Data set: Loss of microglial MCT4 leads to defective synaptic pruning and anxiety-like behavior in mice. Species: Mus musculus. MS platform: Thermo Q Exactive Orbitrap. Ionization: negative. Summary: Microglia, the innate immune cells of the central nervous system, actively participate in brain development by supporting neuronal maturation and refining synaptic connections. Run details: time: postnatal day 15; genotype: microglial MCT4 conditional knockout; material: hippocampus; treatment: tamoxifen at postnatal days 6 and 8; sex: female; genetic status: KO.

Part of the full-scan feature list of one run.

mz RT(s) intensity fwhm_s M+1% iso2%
172.957 67 6.0e4 50 - -
113.034 67 6.0e4 54 - -
117.003 67 4.5e4 20 - -
152.970 67 4.2e4 21 - -
188.009 67 3.9e4 22 - -
236.992 67 3.8e4 22 - -
210.958 67 3.1e4 42 - -
101.034 67 2.3e4 55 - -
176.956 67 1.2e4 19 - -
160.014 67 1.2e4 21 - -
136.948 67 1.1e4 16 - -
288.973 67 1.1e4 15 - -
276.955 67 9.3e3 26 - -
175.963 67 6.2e3 25 - -
246.887 67 6.2e3 6 - -
212.932 67 6.1e3 42 - -
75.993 67 6.0e3 14 - -
224.965 67 5.6e3 5 - -
156.065 67 4.3e3 5 - -
96.959 68 7.0e4 43 - -
74.992 68 3.9e4 17 - -
102.987 68 3.9e4 17 14 -
84.027 68 2.4e4 55 - -
115.013 68 1.2e4 41 - -
76.986 68 8.8e3 17 - -
104.024 68 7.7e3 51 - -
190.971 68 7.4e3 17 - -
161.009 68 7.0e3 24 - -
116.923 68 6.5e3 28 - -
76.988 68 6.5e3 12 - -
76.002 68 6.2e3 48 - -
94.976 68 5.1e3 26 - -
134.959 68 2.4e4 20 - -
260.977 68 6.6e3 19 - -
269.013 68 6.6e3 21 - -
227.002 68 4.7e3 8 - -
92.032 68 4.3e3 9 - -
189.006 69 5.3e4 23 - -
180.965 69 3.5e4 21 - -
194.981 69 3.2e4 20 - -
148.961 69 1.9e4 17 - -
161.979 69 1.2e4 51 - -
192.933 69 1.0e4 34 - -
218.967 69 9.6e3 19 - -
178.959 69 8.6e3 18 - -
118.004 69 7.9e3 15 - -
156.907 69 7.8e3 19 - -
237.992 69 6.8e3 17 - -
302.988 69 6.0e3 20 - -
153.971 69 5.3e3 14 - -
238.912 69 4.6e3 10 - -
177.039 69 4.5e3 6 - -
225.920 69 4.2e3 4 - -
155.106 69 4.1e3 9 - -
204.951 69 1.1e4 19 - -
159.978 69 1.0e4 21 - -
164.968 69 9.5e3 30 - -
120.923 69 5.9e3 4 - -
240.933 69 5.2e3 26 - -
202.996 69 5.1e3 10 - -
169.976 69 4.1e3 3 - -
108.055 69 3.8e3 8 - -
344.999 70 7.1e3 21 - -
118.999 70 6.7e3 18 - -
131.035 70 5.7e3 23 - -
94.982 70 4.7e3 7 - -
232.982 70 4.2e3 7 - -
289.945 70 4.1e3 3 - -
182.962 71 6.5e3 8 - -
181.966 71 5.5e3 18 - -
187.918 71 4.5e3 4 - -
154.967 71 5.0e3 10 - -
164.943 72 9.4e3 19 - -
238.989 72 7.6e3 18 - -
246.962 72 1.1e4 18 - -
226.927 72 1.0e4 28 - -
147.044 72 6.1e3 9 - -
188.013 72 6.0e3 2 - -
222.976 73 6.7e4 23 - -
242.979 73 1.2e4 53 - -
234.945 73 1.0e4 38 - -
182.962 73 5.7e3 17 - -
374.992 73 5.1e3 7 - -
96.055 73 4.5e3 22 - -
189.013 73 8.3e3 13 - -
316.967 73 7.8e3 21 - -
104.985 73 6.2e3 14 - -
162.980 73 4.7e3 10 - -
185.081 73 4.1e3 3 - -
290.970 73 3.8e3 5 - -
241.083 73 3.6e3 4 - -
208.960 74 5.1e4 22 - -
223.976 74 1.0e4 22 - -
186.953 74 8.7e3 45 - -
127.013 74 5.8e3 25 - -
160.060 74 4.9e3 20 - -
283.028 74 3.8e3 7 - -
130.982 74 7.1e4 19 12 -
173.994 74 2.6e4 23 - -
90.018 74 1.3e4 36 - -
224.973 74 1.2e4 19 - -
146.994 74 1.1e4 14 - -
88.002 74 1.1e4 51 - -
143.045 74 9.3e3 51 - -
330.983 74 9.0e3 22 - -
142.050 74 6.6e3 51 - -
240.870 74 4.8e3 11 - -
136.973 74 4.2e3 7 - -
112.003 74 3.9e3 6 - -
85.003 75 5.6e4 50 - -
84.008 75 3.7e4 54 - -
216.853 75 7.5e3 36 - -
109.003 75 5.7e3 3 - -
122.958 75 5.1e3 30 - -
190.930 75 4.7e3 6 - -
126.055 75 4.1e3 8 - -
100.998 75 5.4e4 4 - -
97.003 75 1.1e4 11 - -
90.008 75 1.1e4 35 - -
99.990 75 9.1e3 11 - -
94.003 75 7.2e3 15 - -
80.000 75 6.3e3 4 - -
104.983 75 6.0e3 19 - -
126.018 75 4.7e3 17 - -
228.964 76 1.7e4 45 - -
240.943 76 1.3e4 34 - -
274.957 76 1.1e4 22 - -
220.929 76 1.1e4 30 - -
254.997 76 8.8e3 16 - -
212.986 76 5.5e3 12 - -
99.055 76 4.0e3 4 - -
264.935 76 3.9e3 6 - -
146.035 76 3.8e3 3 - -
73.039 76 1.1e4 47 - -
209.960 76 8.3e3 23 - -
141.984 76 4.6e3 7 - -
204.026 76 4.2e3 5 - -
94.982 76 4.0e3 4 - -
236.940 78 4.8e3 3 - -
158.977 78 8.7e4 22 - -
196.943 78 3.7e4 42 - -
238.954 78 3.5e4 43 - -
304.950 78 1.1e4 30 - -
318.966 78 8.4e3 27 - -
232.946 78 7.8e3 21 - -
240.981 78 5.7e3 20 - -
192.948 78 5.0e3 17 - -
213.185 78 4.3e3 8 - -
116.924 78 4.2e3 3 - -
156.065 78 3.9e3 3 - -
200.880 79 6.7e3 45 - -
120.019 79 1.0e4 36 - -
374.992 79 4.3e3 14 - -
173.956 80 7.0e3 44 - -
158.958 80 4.4e3 8 - -
302.952 81 5.9e3 13 - -
307.943 81 4.7e3 8 - -
84.021 81 4.6e3 16 - -
92.032 81 3.7e3 7 - -
260.941 81 6.1e3 21 - -
202.996 81 5.2e3 8 - -
241.082 82 6.7e3 7 - -
118.941 82 4.6e3 8 - -
73.015 83 9.9e3 46 - -
217.013 83 5.4e3 21 - -
187.097 83 5.1e3 11 - -
155.106 83 4.7e3 11 - -
154.946 83 1.6e4 49 - -
264.935 84 4.8e3 6 - -
117.029 84 5.6e3 32 - -
126.055 84 5.4e3 10 - -
98.970 84 4.5e3 7 - -
210.906 84 4.5e3 2 - -
222.924 84 4.0e3 6 - -
262.939 85 1.2e4 39 - -
213.908 85 1.1e4 15 - -
211.904 85 8.4e3 21 - -
260.902 85 6.1e3 28 - -
131.035 85 4.9e3 4 - -
116.923 85 4.6e3 13 - -
188.980 85 4.3e3 14 - -
141.066 85 4.1e3 7 - -
116.931 85 3.8e3 9 - -
169.908 86 3.7e4 22 - -
244.982 86 5.6e3 5 - -
202.979 86 4.2e3 9 - -
171.897 86 4.1e3 6 - -
293.928 86 3.7e3 7 - -
155.902 86 8.6e3 23 - -
253.915 86 8.3e3 22 - -
199.892 86 8.3e3 15 - -
156.065 86 4.4e3 12 - -
118.941 88 3.9e3 4 - -
169.917 88 4.0e3 4 - -
202.996 89 4.4e3 5 - -
267.931 89 4.1e3 4 - -
198.894 89 5.0e3 9 - -
218.982 89 3.9e3 4 - -
307.943 89 3.4e3 4 - -
93.945 90 1.7e4 21 - -
